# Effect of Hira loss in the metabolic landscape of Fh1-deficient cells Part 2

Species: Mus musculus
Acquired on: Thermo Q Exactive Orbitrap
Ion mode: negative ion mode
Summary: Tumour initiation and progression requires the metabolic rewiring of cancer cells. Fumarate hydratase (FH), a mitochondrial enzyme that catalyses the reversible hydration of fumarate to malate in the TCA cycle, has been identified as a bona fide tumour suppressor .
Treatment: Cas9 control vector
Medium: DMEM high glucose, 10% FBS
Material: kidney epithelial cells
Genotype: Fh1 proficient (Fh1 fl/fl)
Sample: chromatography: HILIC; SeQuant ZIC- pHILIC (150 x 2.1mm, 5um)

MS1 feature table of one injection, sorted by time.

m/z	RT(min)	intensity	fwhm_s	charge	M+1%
283.068	8.20	9.2e4	5	-	-
132.030	8.20	8.5e4	14	-	-
218.956	8.20	7.2e4	14	-	-
121.030	8.22	9.5e5	9	-	-
111.020	8.22	9.0e5	8	-	-
285.046	8.22	4.4e5	6	-	-
219.037	8.22	3.4e5	14	-	-
139.985	8.22	2.8e5	6	-	-
175.072	8.22	2.1e5	14	-	-
219.027	8.22	1.5e5	15	-	-
219.011	8.22	1.4e5	13	-	-
252.066	8.22	1.3e5	9	-	-
243.062	8.22	1.2e5	6	-	-
118.023	8.22	1.2e5	40	-	-
362.103	8.22	1.1e5	4	-	-
284.049	8.22	1.0e5	8	-	-
308.010	8.22	9.3e4	10	-	-
191.020	8.22	9.2e4	18	-	-
219.066	8.22	8.1e4	11	-	-
206.072	8.22	7.8e4	14	-	-
87.009	8.24	6.8e5	87	-	-
73.030	8.24	5.3e5	14	-	-
304.016	8.24	5.2e5	11	-	-
88.004	8.24	4.2e5	26	-	-
219.034	8.24	4.0e5	14	-	-
440.166	8.24	4.0e5	9	1	30
170.833	8.24	1.6e5	8	-	-
290.088	8.24	1.6e5	8	-	-
515.104	8.24	1.6e5	9	-	-
405.192	8.24	1.5e5	6	-	-
219.031	8.24	1.5e5	15	-	-
154.928	8.24	1.2e5	13	-	-
366.016	8.24	1.2e5	14	-	-
154.037	8.24	1.2e5	5	-	-
241.094	8.24	1.1e5	14	-	-
217.063	8.26	4.4e5	15	-	-
217.031	8.26	4.2e5	13	-	-
217.087	8.26	2.5e5	13	-	-
129.019	8.26	2.2e5	112	-	-
142.051	8.26	2.0e5	91	-	-
152.884	8.26	1.8e5	8	-	-
217.019	8.26	1.7e5	11	-	-
361.975	8.26	1.7e5	10	-	-
363.972	8.26	1.7e5	11	-	-
112.999	8.26	1.7e5	31	-	-
155.071	8.26	1.4e5	11	-	-
132.900	8.26	1.1e5	15	-	-
166.051	8.26	1.1e5	11	-	-
575.060	8.26	1.0e5	8	-	-
219.082	8.26	1.0e5	14	-	-
82.954	8.26	8.5e4	5	-	-
136.892	8.28	7.5e5	14	-	-
102.056	8.28	5.6e5	24	-	-
132.868	8.28	4.6e5	15	-	-
306.013	8.28	4.4e5	11	-	-
134.865	8.28	3.0e5	10	-	-
217.081	8.28	2.9e5	18	-	-
135.895	8.28	2.7e5	13	-	-
248.973	8.28	2.7e5	84	-	-
75.009	8.28	2.6e5	113	-	-
457.146	8.28	2.2e5	14	-	-
136.863	8.28	2.0e5	11	-	-
117.056	8.28	1.5e5	70	-	-
517.101	8.28	1.1e5	9	-	-
150.887	8.28	1.0e5	11	-	-
168.836	8.28	9.8e4	8	-	-
332.966	8.28	9.1e4	5	-	-
197.808	8.28	8.3e4	10	-	-
172.062	8.28	7.7e4	13	-	-
573.063	8.28	7.6e4	6	-	-
365.968	8.28	7.6e4	8	-	-
173.118	8.28	7.5e4	8	-	-
262.996	8.30	8.3e5	21	1	11
260.998	8.30	7.6e5	28	-	-
279.049	8.30	4.0e5	19	-	-
101.024	8.30	3.9e5	29	-	-
178.051	8.30	2.8e5	71	-	-
145.051	8.30	2.4e5	69	-	-
217.009	8.30	2.1e5	14	-	-
217.091	8.30	1.6e5	6	-	-
216.962	8.30	1.4e5	11	-	-
217.139	8.30	1.3e5	15	-	-
185.118	8.30	1.1e5	57	-	-
486.095	8.30	9.3e4	6	-	-
152.872	8.30	9.3e4	10	-	-
219.006	8.30	8.7e4	9	-	-
265.033	8.30	8.1e4	9	-	-
181.029	8.33	6.6e5	19	-	-
169.834	8.33	4.3e5	13	-	-
163.061	8.33	4.2e5	29	-	-
181.080	8.33	3.4e5	18	-	-
181.048	8.33	1.2e5	15	-	-
139.007	8.33	1.1e5	32	-	-
181.087	8.33	1.0e5	14	-	-
459.142	8.33	1.0e5	10	-	-
181.005	8.33	9.3e4	10	-	-
167.837	8.35	3.7e5	13	-	-
181.063	8.35	3.4e5	19	-	-
171.831	8.35	2.2e5	13	-	-
422.090	8.35	1.3e5	10	-	-
214.071	8.35	1.2e5	64	-	-
295.026	8.35	1.2e5	11	-	-
74.025	8.35	1.2e5	10	-	-
268.960	8.35	9.0e4	6	-	-
131.071	8.35	8.6e4	55	-	-
150.889	8.35	8.0e4	15	-	-
153.092	8.35	7.8e4	16	-	-
392.117	8.35	7.6e4	6	-	-
129.056	8.37	5.1e5	361	-	-
239.030	8.37	5.0e5	11	-	-
393.081	8.37	4.1e5	9	1	11
256.236	8.37	2.8e5	33	-	-
284.268	8.37	1.6e5	48	-	-
227.077	8.37	1.0e5	13	-	-
239.129	8.37	9.7e4	49	-	-
241.218	8.37	8.5e4	33	-	-
98.025	8.39	7.6e5	15	1	8
103.999	8.39	5.5e5	25	-	-
325.095	8.39	2.0e5	13	-	-
450.119	8.39	1.8e5	10	-	-
205.072	8.39	1.6e5	14	-	-
213.186	8.39	1.5e5	70	-	-
181.046	8.39	1.1e5	14	-	-
93.019	8.39	1.1e5	60	-	-
169.066	8.39	9.9e4	62	-	-
85.030	8.41	5.7e5	13	-	-
115.040	8.41	5.6e5	393	-	-
385.133	8.41	2.3e5	9	-	-
125.097	8.41	1.4e5	60	-	-
224.013	8.41	9.4e4	28	-	-
261.012	8.41	9.2e4	14	-	-
241.027	8.43	1.5e5	14	-	-
280.997	8.43	9.7e4	10	-	-
100.004	8.43	9.1e4	45	-	-
149.061	8.43	7.3e4	57	-	-
203.054	8.45	7.6e5	19	1	6
164.039	8.45	2.4e5	10	-	-
244.067	8.47	4.4e5	24	-	-
346.118	8.47	3.1e5	10	1	23
247.040	8.47	2.5e5	27	-	-
363.151	8.47	2.5e5	14	-	-
317.109	8.47	1.7e5	20	-	-
219.186	8.47	1.3e5	71	-	-
625.230	8.47	1.1e5	16	-	-
407.115	8.47	9.2e4	13	-	-
335.050	8.47	7.2e4	5	-	-
102.064	8.49	4.9e5	24	-	-
243.046	8.49	1.5e5	19	-	-
370.116	8.49	1.1e5	20	-	-
355.173	8.52	4.3e5	11	1	16
603.248	8.52	1.3e5	14	1	15
98.025	8.56	7.4e5	18	-	-
343.136	8.56	1.5e5	14	-	-
250.037	8.56	1.2e5	28	-	-
355.107	8.56	1.0e5	13	-	-
106.041	8.56	1.0e5	14	-	-
351.178	8.58	8.5e5	20	1	15
161.057	8.58	2.2e5	15	-	-
115.051	8.58	1.5e5	16	-	-
300.130	8.58	1.3e5	15	-	-
392.098	8.58	8.5e4	19	-	-
95.980	8.58	7.6e4	38	-	-
381.204	8.58	7.2e4	45	-	-
419.204	8.60	5.7e5	32	1	25
310.115	8.60	2.2e5	21	-	-
209.067	8.60	1.3e5	24	-	-
475.256	8.60	8.0e4	18	-	-
399.132	8.62	1.2e5	21	-	-
297.130	8.62	1.0e5	14	-	-
223.028	8.62	9.3e4	54	-	-
102.064	8.64	4.9e5	175	-	-
202.072	8.64	2.6e5	16	-	-
377.143	8.66	2.5e5	23	1	11
206.047	8.66	2.5e5	23	-	-
355.098	8.66	9.2e4	33	-	-
200.174	8.66	7.6e4	30	-	-
73.030	8.68	6.7e5	27	-	-
244.171	8.68	9.6e4	10	-	-
168.050	8.70	3.4e5	71	-	-
205.160	8.70	1.2e5	81	-	-
237.092	8.70	7.5e4	28	-	-
103.999	8.73	4.5e5	8	-	-
456.203	8.75	2.0e5	14	-	-
478.184	8.75	1.6e5	14	-	-
202.084	8.75	1.2e5	21	-	-
267.096	8.77	1.6e5	15	-	-
784.151	8.79	2.7e5	14	1	33
71.014	8.79	1.7e5	9	-	-
429.142	8.81	1.0e5	19	-	-
606.242	8.81	8.8e4	16	-	-
73.030	8.83	6.9e5	15	-	-
101.024	8.83	6.8e5	28	-	-
456.131	8.83	2.1e5	11	-	-
188.057	8.83	1.5e5	15	-	-
194.082	8.83	8.0e4	52	-	-
85.030	8.85	5.6e5	15	-	-
197.808	8.85	2.1e5	9	-	-
267.025	8.87	1.0e5	14	-	-
153.072	8.87	8.6e4	57	-	-
87.009	8.89	5.5e5	8	-	-
485.128	8.89	1.3e5	11	-	-
425.107	8.89	9.7e4	11	-	-
275.054	8.91	8.3e5	20	1	9
98.025	8.91	7.6e5	18	-	-
74.991	8.91	1.7e5	83	-	-
194.906	8.91	9.2e4	38	-	-
71.014	8.94	6.8e5	9	-	-
361.136	8.94	1.2e5	20	-	-
125.900	8.94	7.6e4	39	-	-
178.072	8.96	1.9e5	14	-	-
95.976	8.96	1.7e5	13	-	-
234.042	8.96	8.9e4	18	-	-
409.183	8.96	8.5e4	13	-	-
87.009	8.98	6.4e5	5	-	-
103.999	8.98	4.9e5	16	-	-
350.166	8.98	4.7e5	21	-	-
368.125	8.98	3.9e5	25	-	-
248.058	8.98	1.7e5	11	-	-
302.073	8.98	1.2e5	24	-	-
102.028	8.98	7.4e4	32	-	-
167.058	9.00	3.9e5	80	-	-
186.088	9.00	3.8e5	14	-	-
277.051	9.00	2.7e5	21	-	-
139.007	9.00	1.9e5	14	-	-
141.017	9.00	1.5e5	20	-	-
344.099	9.00	9.8e4	22	-	-
188.068	9.00	8.8e4	18	-	-
261.060	9.00	7.6e4	13	-	-
201.038	9.00	7.5e4	16	-	-
273.121	9.02	5.2e5	16	1	15
149.046	9.02	3.3e5	15	-	-
473.240	9.02	1.8e5	24	-	-
146.046	9.02	1.3e5	52	-	-
336.130	9.02	1.2e5	20	-	-
623.215	9.02	9.4e4	18	-	-
312.130	9.02	8.2e4	9	-	-
132.067	9.02	8.1e4	11	-	-
309.102	9.02	7.3e4	19	-	-
71.014	9.04	8.2e5	6	-	-
85.030	9.04	6.6e5	11	-	-
239.077	9.04	2.6e5	25	-	-
427.127	9.04	1.9e5	19	-	-
300.112	9.04	1.9e5	15	-	-
381.102	9.04	1.2e5	16	-	-
463.094	9.04	1.1e5	15	-	-
173.082	9.04	1.0e5	15	-	-
592.190	9.04	8.5e4	16	-	-
191.067	9.06	8.3e5	15	1	7
390.145	9.06	8.3e5	37	-	-
87.009	9.06	7.5e5	5	-	-
383.115	9.06	2.1e5	14	-	-
601.232	9.06	1.6e5	25	1	26
330.123	9.06	1.3e5	18	-	-
465.198	9.06	1.3e5	18	-	-
525.219	9.06	1.2e5	24	-	-
153.017	9.06	1.0e5	18	-	-
270.102	9.06	1.0e5	23	-	-
240.144	9.06	9.0e4	41	-	-
215.047	9.06	8.4e4	21	-	-
690.167	9.06	7.6e4	15	-	-
283.030	9.08	1.3e5	15	-	-
146.082	9.08	1.2e5	10	-	-
210.081	9.08	1.1e5	24	-	-
260.057	9.08	8.8e4	15	-	-
138.020	9.10	8.9e5	135	-	-
73.030	9.10	6.6e5	16	-	-
293.010	9.10	8.6e4	20	-	-
87.009	9.12	6.7e5	6	-	-
391.148	9.12	1.7e5	20	-	-
155.108	9.12	1.6e5	58	-	-
418.173	9.12	1.2e5	23	-	-
294.180	9.12	8.5e4	52	-	-
386.182	9.12	7.8e4	45	-	-
103.999	9.14	5.8e5	92	-	-
358.136	9.14	4.2e5	15	-	-
307.095	9.14	3.9e5	21	-	-
123.902	9.14	2.3e5	100	-	-
226.109	9.14	1.8e5	38	-	-
135.971	9.14	1.2e5	60	-	-
326.146	9.14	1.2e5	10	-	-
136.040	9.14	9.1e4	16	-	-
140.034	9.14	7.4e4	16	-	-
149.046	9.16	2.7e5	34	-	-
385.117	9.16	1.8e5	24	-	-
118.043	9.16	1.4e5	20	-	-
259.104	9.16	9.9e4	10	-	-
219.167	9.16	9.3e4	59	-	-
384.119	9.16	8.0e4	16	-	-
94.030	9.16	7.7e4	60	-	-
118.046	9.19	4.4e5	9	-	-
212.054	9.19	3.6e5	21	-	-
232.094	9.19	2.7e5	31	-	-
531.185	9.19	2.3e5	19	-	-
92.022	9.19	2.1e5	156	-	-
461.138	9.19	7.8e4	6	-	-
139.007	9.21	2.7e5	20	-	-
118.045	9.21	2.5e5	11	-	-
298.166	9.21	1.4e5	19	-	-
259.105	9.21	1.2e5	16	-	-
278.037	9.21	1.1e5	12	-	-
449.099	9.21	1.1e5	10	-	-
124.040	9.21	9.7e4	11	-	-
116.929	9.23	4.6e5	61	-	-
404.188	9.23	4.3e5	17	-	-
177.040	9.23	3.1e5	14	-	-
382.104	9.23	2.8e5	25	-	-
540.227	9.23	2.3e5	15	1	45
176.010	9.23	1.9e5	12	-	-
118.064	9.23	1.8e5	11	-	-
115.921	9.23	1.5e5	10	-	-
118.058	9.23	1.4e5	11	-	-
376.093	9.23	1.3e5	7	-	-
215.042	9.23	1.2e5	24	-	-
219.034	9.23	1.1e5	25	-	-
302.086	9.23	8.7e4	17	-	-
306.100	9.25	8.2e5	16	1	11
85.030	9.25	8.0e5	11	-	-
258.982	9.25	7.9e5	42	-	-
72.009	9.25	7.2e5	16	-	-
74.025	9.25	5.4e5	14	-	-
156.012	9.25	3.6e5	578	-	-
238.010	9.25	2.9e5	15	-	-
305.104	9.25	2.6e5	11	-	-
369.110	9.25	1.7e5	25	-	-
215.044	9.25	1.6e5	30	-	-
275.066	9.25	1.4e5	6	-	-
342.135	9.25	1.3e5	6	-	-
378.137	9.25	1.2e5	12	-	-
322.096	9.25	1.2e5	10	-	-
308.115	9.25	8.2e4	16	-	-
73.030	9.27	6.6e5	15	-	-
131.035	9.27	4.9e5	55	-	-
470.179	9.27	4.7e5	12	1	20
400.132	9.27	2.8e5	11	-	-
74.531	9.27	2.1e5	17	-	-
297.047	9.27	1.9e5	123	-	-
99.045	9.27	1.8e5	124	-	-
328.125	9.27	1.6e5	10	-	-
261.067	9.27	1.4e5	9	-	-
611.220	9.27	1.0e5	10	-	-
158.043	9.27	1.0e5	15	-	-
310.139	9.27	1.0e5	16	-	-
519.145	9.27	9.4e4	17	-	-
223.109	9.27	9.0e4	19	-	-
260.075	9.27	9.0e4	17	-	-
245.095	9.27	8.9e4	5	-	-
375.115	9.29	5.2e5	16	1	32
281.073	9.29	1.8e5	17	-	-
272.087	9.29	1.7e5	12	-	-
681.267	9.29	1.3e5	10	-	-
331.135	9.29	1.1e5	10	-	-
316.125	9.29	1.0e5	11	-	-
340.071	9.29	8.2e4	15	-	-
298.100	9.31	4.6e5	19	-	-
195.044	9.31	3.0e5	16	-	-
330.142	9.31	2.9e5	17	-	-
119.048	9.31	2.9e5	15	-	-
118.057	9.31	2.3e5	12	-	-
310.130	9.31	2.1e5	32	-	-
249.150	9.31	2.0e5	171	-	-
384.104	9.31	1.7e5	22	-	-
72.993	9.31	1.5e5	17	-	-
195.063	9.31	1.5e5	16	-	-
529.171	9.31	1.3e5	15	-	-
298.087	9.31	1.3e5	17	-	-
160.061	9.31	1.2e5	11	-	-
479.079	9.31	9.2e4	12	-	-
195.036	9.31	8.1e4	9	-	-
297.977	9.31	8.0e4	10	-	-
167.054	9.31	7.4e4	31	-	-
280.104	9.33	4.7e5	19	1	17
75.009	9.33	2.4e5	22	-	-
274.177	9.33	2.4e5	16	-	-
298.137	9.33	2.2e5	17	-	-
95.014	9.33	2.0e5	39	-	-
90.028	9.33	1.6e5	40	-	-
125.024	9.33	1.3e5	16	-	-
118.065	9.33	1.3e5	15	-	-
187.098	9.33	9.2e4	16	-	-
261.984	9.33	8.7e4	11	-	-
96.960	9.33	7.8e4	11	-	-
141.056	9.33	7.4e4	27	-	-
200.054	9.35	6.2e5	21	-	-
546.173	9.35	2.9e5	24	-	-
146.025	9.35	2.4e5	135	-	-
454.241	9.35	2.4e5	14	-	-
118.038	9.35	2.2e5	14	-	-
195.022	9.35	1.5e5	14	-	-
177.092	9.35	1.3e5	14	-	-
243.087	9.35	1.2e5	14	-	-
265.148	9.35	1.2e5	34	-	-
298.173	9.35	1.1e5	11	-	-
118.060	9.35	9.3e4	14	-	-
87.009	9.37	7.7e5	52	-	-
308.058	9.37	4.6e5	39	-	-
320.097	9.37	2.5e5	10	-	-
401.076	9.37	1.7e5	12	-	-
430.157	9.37	1.5e5	9	-	-
510.103	9.37	1.4e5	14	-	-
243.055	9.37	1.3e5	37	-	-
